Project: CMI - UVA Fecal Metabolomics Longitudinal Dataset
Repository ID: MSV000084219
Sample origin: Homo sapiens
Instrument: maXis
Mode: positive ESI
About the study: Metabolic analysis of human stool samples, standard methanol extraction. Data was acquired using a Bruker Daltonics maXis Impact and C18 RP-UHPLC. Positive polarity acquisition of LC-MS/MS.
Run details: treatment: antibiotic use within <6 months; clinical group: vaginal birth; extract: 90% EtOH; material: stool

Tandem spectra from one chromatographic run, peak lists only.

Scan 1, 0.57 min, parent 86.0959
84.9598/22
86.0598/31
86.0812/21
86.0960/100

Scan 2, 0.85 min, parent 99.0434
80.9953/6
94.0271/8
96.0133/10
99.0435/100

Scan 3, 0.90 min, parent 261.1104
86.0954/17
87.0302/25
88.0392/14
100.0631/10
108.9577/9
119.0893/11
123.0822/12
126.0507/10
128.1057/20
132.0993/29
137.0612/10
140.9635/11
144.0674/9
148.0374/12
154.9998/16
157.9604/14
173.0112/12
182.1177/21
191.0225/24
197.9963/10
200.1250/57
218.1362/33
219.0051/10
221.0225/10
224.1687/9
228.1210/49
246.1351/100
261.1105/54

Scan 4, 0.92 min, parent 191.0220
75.9524/8
84.9603/100
88.9498/8
91.0589/7
102.9692/8
103.0580/10
120.9835/7
125.9857/8
128.9367/6
137.0486/8
143.9994/10
145.0187/18
145.0379/8
146.9843/19
149.0102/5
155.0014/9
163.0274/17
164.9869/21
181.0373/18

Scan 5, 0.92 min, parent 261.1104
82.0679/4
86.0966/12
87.0332/3
103.0752/4
128.1070/5
131.0565/14
147.0365/5
151.0140/4
155.0035/5
163.0072/4
166.0868/3
173.0119/7
174.9852/4
181.0327/4
182.1211/10
190.0702/5
191.0228/5
198.1161/7
200.1274/63
208.1135/4
209.0350/11
213.0131/4
218.1451/9
218.9986/3
228.1216/4
235.0824/4
246.1346/100
261.1099/29

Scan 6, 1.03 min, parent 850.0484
175.9875/6
197.0177/7
197.0755/6
209.9448/7
233.0695/8
243.9327/6
244.9268/6
246.0878/9
246.9178/8
249.9137/7
266.9537/7
292.9182/6
303.9557/6
319.9321/9
350.9208/8
411.9332/10
538.0570/6
593.6261/10
655.5214/8
655.9899/8
668.3738/6
675.5251/6
675.9736/29
676.9479/6
808.0031/100
808.9938/17
810.0018/8
850.0528/19

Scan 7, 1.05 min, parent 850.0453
118.8560/4
160.9671/6
164.9590/4
175.0368/6
175.9879/12
212.0137/5
212.9135/9
212.9521/6
225.9293/5
226.9189/6
227.9259/6
233.0831/5
236.9639/7
245.9347/18
286.0683/7
289.8319/6
350.9823/7
447.9113/4
470.3325/4
523.9594/5
533.8799/5
587.7161/5
624.4583/5
634.2886/5
675.9867/18
781.4456/5
808.0013/100
809.0065/32

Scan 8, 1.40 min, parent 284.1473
77.0394/12
83.0478/10
83.0859/15
84.9590/20
105.0463/12
112.0835/12
121.0662/71
122.0530/11
135.9872/13
136.0605/12
141.0540/11
158.9958/8
160.0753/10
163.0863/12
167.1124/9
173.9135/11
183.0178/11
184.9541/10
222.0351/10
225.1162/9
227.0888/12
231.0244/9
244.9855/11
258.9315/13
265.2134/10
266.1393/100
268.0609/8
268.2094/10

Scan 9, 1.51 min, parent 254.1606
83.0500/7
105.0598/13
106.0371/9
107.9728/11
110.0592/12
116.8919/11
125.0713/9
128.9467/12
143.0542/8
155.0205/9
163.0265/11
163.0802/29
164.9691/11
167.1212/15
170.1035/19
180.0211/12
193.0215/10
194.9259/10
195.1129/100
197.0125/15
204.9874/11
213.0193/10
221.9657/9
224.8994/11
231.9880/14
233.0373/8
239.1440/14
254.1623/72

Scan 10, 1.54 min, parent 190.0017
84.9593/100
85.9643/11
86.0951/12
92.9668/5
97.0612/16
116.9640/16
125.9866/25
130.9667/13
131.0677/10
133.1008/10
143.0988/15
143.9945/13
145.0181/11
148.9622/13
162.9708/7
165.0573/13
179.0249/9
181.0120/7

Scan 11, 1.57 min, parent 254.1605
81.0667/10
84.9582/18
97.0995/9
98.0588/18
108.0893/8
117.0005/7
125.0681/6
133.9653/6
137.0449/11
140.1052/13
143.0669/11
146.9950/7
151.1104/12
153.0127/9
153.0611/7
167.1045/18
180.0144/10
181.9848/9
195.1147/100
196.1149/26
196.9721/11
200.0617/5
200.9795/9
219.0232/8
236.1409/9
237.1464/8
239.1302/12
254.1585/92

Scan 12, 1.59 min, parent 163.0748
84.9594/100
85.9626/10
86.9648/9
90.9466/7
95.0591/8
99.0481/11
102.9673/19
105.0313/82
106.0349/7
112.9642/3
117.0561/9
117.9809/10
118.9427/5
121.0643/8
123.9469/7
125.9844/6
127.9251/7
128.9835/8
129.9733/7
145.0172/11
147.9927/12
152.0410/9
163.0772/60

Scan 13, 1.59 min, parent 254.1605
83.0155/9
95.0599/8
97.0736/9
102.9930/3
122.0936/8
125.0681/21
137.0466/8
149.0715/7
152.9545/10
162.8975/8
163.0756/25
167.1187/19
167.9199/4
179.0126/10
182.0552/15
183.9174/9
190.0987/8
195.1118/77
197.0128/7
232.9241/7
239.1422/9
246.9914/9
254.1596/100

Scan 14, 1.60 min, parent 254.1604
77.0393/13
90.9685/9
91.0554/10
95.0475/7
95.0831/7
97.0769/11
98.0567/16
122.0935/8
125.0731/9
131.9277/9
135.0504/13
141.9574/10
156.9568/7
163.0742/20
167.1199/7
174.0197/11
183.1186/11
195.1153/51
196.1117/8
198.0210/8
205.0406/8
207.9228/7
210.9911/11
219.2114/7
227.1292/13
238.1312/8
244.9854/8
254.1612/100

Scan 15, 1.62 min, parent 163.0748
77.0449/13
83.0110/12
84.9598/100
85.9637/11
91.0491/13
100.9927/16
102.9675/13
103.9458/9
105.0330/63
105.9314/12
107.0439/9
118.9428/10
119.0353/8
126.0241/12
128.9612/8
141.9569/9
145.0160/13
163.0769/92

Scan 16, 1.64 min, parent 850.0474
154.9958/12
165.9443/7
175.9864/10
185.9498/7
225.9236/7
230.9291/12
233.1545/7
236.9627/8
243.9364/13
245.9330/8
246.9211/13
248.9179/7
250.0602/7
280.8669/8
299.9306/14
329.9844/8
342.9305/8
373.8335/9
410.9355/8
423.9651/9
452.9381/8
563.9684/9
593.5579/13
615.9056/11
655.9693/11
675.9712/19
807.9995/100
809.0004/44

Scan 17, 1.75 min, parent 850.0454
163.9536/7
167.9410/7
206.9261/5
213.9749/5
227.9214/6
242.9317/5
246.9192/5
256.9722/5
284.9420/5
319.9410/5
328.9656/5
339.9450/9
349.9633/6
407.0287/5
431.9364/14
444.9863/6
514.9847/5
563.9714/5
644.5472/7
655.9705/5
675.9728/7
676.9808/11
695.9984/5
807.9287/10
807.9991/100
808.9930/16
809.9797/6
811.0243/6

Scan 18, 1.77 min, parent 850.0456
155.9814/5
207.9238/4
212.9124/6
221.9441/6
228.9092/11
240.9394/5
241.9463/5
244.9295/5
247.9305/8
248.9248/6
299.8571/4
299.9283/5
328.9478/4
335.9490/4
339.9392/7
359.9433/9
408.0531/4
449.9558/4
451.9538/7
543.9663/7
563.0911/4
573.5798/7
655.9799/8
675.9787/11
693.9877/6
746.0645/5
807.9995/100
809.0066/23

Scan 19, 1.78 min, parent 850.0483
92.0312/5
153.9818/7
154.9884/5
178.9927/6
182.9767/6
212.9188/6
236.9584/6
239.1239/6
253.9478/5
264.0583/6
270.9177/5
305.0833/7
317.9365/5
319.9319/7
328.9722/6
359.9597/6
431.9442/6
471.9599/10
505.3246/6
583.9833/7
584.5765/6
592.8367/5
675.9895/6
684.1425/5
693.9968/10
808.0020/100
808.9999/11
850.0497/18

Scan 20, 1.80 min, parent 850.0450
162.9606/7
164.9631/7
167.9407/9
208.0080/8
212.9155/10
225.9299/8
227.9229/11
228.9272/7
229.9553/9
234.0776/7
236.9567/7
245.9329/8
247.9228/8
249.9018/9
254.9745/8
472.0431/9
523.9656/9
563.9665/15
583.9684/9
606.8723/8
650.5889/7
675.9781/9
676.0065/9
704.7292/8
807.9994/100
809.0099/24
810.0341/13
850.0414/8

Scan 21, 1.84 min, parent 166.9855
81.0303/15
84.9593/100
85.0689/13
94.9229/5
125.0939/9
125.9251/10
125.9840/15
137.0828/11
138.9968/9
148.9646/10
161.9814/8
166.9841/20

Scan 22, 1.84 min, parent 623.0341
166.9639/21
186.9614/22
212.9138/38
225.9373/25
228.9090/37
229.9184/52
241.9501/23
243.9444/29
245.9366/100
246.9223/21
247.9334/20
248.9153/29
249.9257/20
265.9397/22
269.9371/35
274.9270/48
291.9371/25
331.9518/20
349.9609/37
393.9679/38
413.9679/33
415.9753/26
455.9879/20
457.9847/26
476.0136/19
540.0074/39
558.0308/36
623.0325/96

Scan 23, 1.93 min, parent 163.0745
81.0330/5
84.9588/100
85.0168/6
85.9631/5
90.9478/5
95.0550/5
102.9671/4
105.0323/42
117.9834/5
118.9469/8
118.9813/4
120.9819/5
123.0645/4
127.0385/4
127.0780/4
144.0073/4
144.9436/5
144.9795/4
145.0114/5
163.0750/27

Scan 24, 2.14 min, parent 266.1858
103.0612/16
105.0313/14
106.0722/12
113.9824/10
121.0651/23
135.0934/10
143.0771/11
145.0140/12
149.0297/11
163.0329/12
174.9869/12
179.1497/12
181.9092/11
191.0599/11
192.9987/9
201.0164/15
219.0493/14
220.1515/11
229.0920/10
233.8716/10
237.0262/11
237.0642/17
237.1571/12
248.1720/13
249.1601/21
256.8779/11
262.9779/13
266.1890/100

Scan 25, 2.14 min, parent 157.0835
77.0043/15
84.0832/14
90.9438/7
93.9117/13
96.9366/12
112.0763/22
112.9871/13
125.0025/23
128.9843/11
129.9766/4
133.1670/7
138.0140/11
138.0631/12
139.1081/11
140.0816/10
148.9900/11
157.0819/100

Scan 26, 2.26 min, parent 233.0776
84.9585/28
98.9866/9
105.0353/11
116.9641/10
125.9887/9
127.0073/7
128.9466/8
128.9861/9
145.0163/11
146.0221/7
148.9827/9
162.9700/7
163.0004/6
163.0324/20
177.0030/10
179.0216/6
181.0390/9
186.0441/7
198.0136/5
202.0607/7
205.0377/9
207.0502/8
208.9626/5
210.9828/7
233.0815/100

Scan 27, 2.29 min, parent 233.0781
84.9592/82
86.0954/12
105.0339/11
109.0999/9
113.9626/16
124.9134/12
125.9826/26
144.0015/15
145.0163/20
146.9936/10
155.1077/16
162.0059/9
162.9566/14
163.0243/18
165.9689/9
178.0279/14
179.0004/20
181.0391/17
190.9986/11
195.0431/9
200.9183/9
207.0349/17
208.9749/19
211.0131/11
214.1027/9
214.1465/9
215.0136/9
233.0814/100

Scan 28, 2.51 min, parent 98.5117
85.0219/73
87.0034/100
87.9953/100
96.0078/80

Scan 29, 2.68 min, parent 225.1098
95.0459/7
103.0227/6
104.0754/9
104.9985/8
105.0344/18
108.0153/6
117.0560/7
120.0866/7
121.0646/9
129.1290/7
131.0873/7
136.1128/10
141.0657/8
148.1237/8
149.0609/7
163.0346/6
164.1031/8
168.1050/6
172.0824/11
177.0412/6
179.1123/7
181.1331/9
183.0343/6
197.1303/6
206.1177/6
209.0591/7
209.0857/8
225.1104/100

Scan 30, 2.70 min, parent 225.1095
85.0273/6
105.0329/7
107.0831/6
110.0366/5
118.0664/5
123.0427/5
124.0484/6
139.0375/12
141.9637/7
151.0384/6
151.1187/7
156.9959/5
159.0824/5
160.9896/7
163.0067/8
179.0011/8
183.0296/9
183.0904/5
184.0045/5
189.1403/5
192.0354/39
192.1292/5
193.0447/6
208.1393/8
209.1157/7
209.1533/5
215.0192/5
225.1095/100
